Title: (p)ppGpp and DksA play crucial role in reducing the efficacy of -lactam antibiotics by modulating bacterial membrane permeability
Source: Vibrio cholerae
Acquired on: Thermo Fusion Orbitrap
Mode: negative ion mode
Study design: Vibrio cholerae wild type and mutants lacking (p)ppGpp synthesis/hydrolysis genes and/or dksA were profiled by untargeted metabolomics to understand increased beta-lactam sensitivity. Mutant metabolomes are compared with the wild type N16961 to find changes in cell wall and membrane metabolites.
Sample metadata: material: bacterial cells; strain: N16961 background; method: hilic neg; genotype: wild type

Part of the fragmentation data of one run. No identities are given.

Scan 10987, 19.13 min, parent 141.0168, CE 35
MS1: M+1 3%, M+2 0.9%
    59.0135 = 999

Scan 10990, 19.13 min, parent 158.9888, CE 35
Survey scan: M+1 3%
    59.0135 = 999
    60.0167 = 27
    61.0176 = 56

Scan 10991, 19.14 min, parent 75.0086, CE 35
    55.4426 = 245
    56.7537 = 237
    59.5493 = 290
    63.6436 = 265
    70.6606 = 288
    75.0083 = 999

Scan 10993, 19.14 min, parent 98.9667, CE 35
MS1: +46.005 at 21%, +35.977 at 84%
    59.0134 = 347
    60.9928 = 999
    66.0085 = 202
    74.0423 = 191

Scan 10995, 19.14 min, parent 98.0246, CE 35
    53.3652 = 880
    64.1208 = 999
    76.8729 = 967

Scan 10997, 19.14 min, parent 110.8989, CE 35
    57.0622 = 754
    62.9029 = 810
    69.9258 = 999

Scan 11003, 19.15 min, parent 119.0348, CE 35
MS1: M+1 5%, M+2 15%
    59.0135 = 999

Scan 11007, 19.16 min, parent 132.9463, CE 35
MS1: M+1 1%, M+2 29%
    50.0340 = 146
    59.0135 = 999
    100.0058 = 160
    123.1269 = 173

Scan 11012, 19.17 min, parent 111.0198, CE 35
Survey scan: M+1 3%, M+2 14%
    65.9979 = 606
    81.0499 = 590
    81.8991 = 638
    91.9417 = 659
    111.0192 = 999

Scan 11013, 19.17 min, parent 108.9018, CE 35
    56.2599 = 903
    75.1842 = 999
    76.1254 = 946

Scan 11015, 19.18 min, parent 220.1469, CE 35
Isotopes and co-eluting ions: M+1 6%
    59.0133 = 244
    59.0565 = 136
    97.8706 = 137
    148.0526 = 193
    152.0559 = 167
    166.9834 = 174
    205.1231 = 514
    220.1463 = 999

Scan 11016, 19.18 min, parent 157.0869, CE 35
    59.0135 = 999

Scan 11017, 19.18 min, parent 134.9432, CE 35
    59.0134 = 999
    99.9253 = 607

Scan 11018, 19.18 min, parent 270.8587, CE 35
    55.9597 = 796
    59.0674 = 911
    147.9444 = 964
    149.9920 = 999
    150.1988 = 987
    152.1202 = 928

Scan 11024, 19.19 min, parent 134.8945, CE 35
    59.0134 = 855
    99.9252 = 341
    107.0357 = 372
    134.8940 = 999

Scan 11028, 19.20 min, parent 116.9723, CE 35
    59.0134 = 999
    61.0124 = 264
    65.9694 = 267
    73.0291 = 647
    75.0082 = 296
    99.9251 = 478

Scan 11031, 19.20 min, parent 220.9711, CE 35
    59.0134 = 795
    135.0945 = 407
    148.0527 = 501
    166.9830 = 999
    205.1230 = 907

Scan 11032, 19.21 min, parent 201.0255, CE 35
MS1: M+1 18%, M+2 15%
    59.0135 = 999
    77.9831 = 205
    104.9497 = 196
    143.1499 = 202
    185.0314 = 237
    191.8540 = 199
    195.8665 = 203

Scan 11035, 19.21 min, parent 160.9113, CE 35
    59.0133 = 999
    60.9927 = 679
    61.9879 = 568
    70.9671 = 538
    92.9563 = 469
    127.0985 = 590
    149.9826 = 612
    150.0073 = 559

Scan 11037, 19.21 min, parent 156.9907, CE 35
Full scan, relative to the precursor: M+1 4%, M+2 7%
    59.0135 = 999

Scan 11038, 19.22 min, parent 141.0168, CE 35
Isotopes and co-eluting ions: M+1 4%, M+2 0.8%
    59.0135 = 999

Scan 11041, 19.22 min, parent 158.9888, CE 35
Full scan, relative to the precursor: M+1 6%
    59.0135 = 999
    60.0168 = 38
    61.0176 = 62

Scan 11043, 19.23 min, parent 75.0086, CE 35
    60.6737 = 185
    75.0083 = 999

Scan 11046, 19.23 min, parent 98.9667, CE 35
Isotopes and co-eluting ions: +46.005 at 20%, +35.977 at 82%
    56.4780 = 240
    57.1120 = 215
    57.8449 = 228
    58.9622 = 215
    59.0134 = 356
    60.9927 = 999
    73.1946 = 195
    91.2457 = 198

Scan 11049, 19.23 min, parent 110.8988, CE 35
    50.6768 = 871
    54.5859 = 843
    55.3305 = 793
    57.0209 = 759
    57.8913 = 866
    84.2841 = 999
    91.5590 = 834
    94.5662 = 935
    103.5158 = 798

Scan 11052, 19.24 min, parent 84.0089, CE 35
    51.1095 = 909
    60.6354 = 942
    69.4540 = 999

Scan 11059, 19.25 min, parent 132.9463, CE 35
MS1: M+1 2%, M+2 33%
    51.1014 = 141
    52.8212 = 131
    59.0135 = 999
    62.3877 = 180
    63.8718 = 146
    65.7864 = 140
    67.5960 = 139
    70.8321 = 148
    83.0235 = 166
    88.8153 = 159
    89.3295 = 132
    91.2364 = 151
    105.4013 = 141
    115.7475 = 144
    117.6809 = 146

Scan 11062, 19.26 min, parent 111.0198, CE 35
    53.0098 = 701
    65.9977 = 777
    80.0720 = 656
    111.0195 = 999

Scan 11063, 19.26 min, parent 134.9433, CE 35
    55.0753 = 384
    59.0134 = 904
    63.9535 = 333
    76.0139 = 367
    99.9253 = 999

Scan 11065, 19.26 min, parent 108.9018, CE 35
    51.0632 = 850
    66.0163 = 805
    78.1122 = 999
    90.9745 = 857
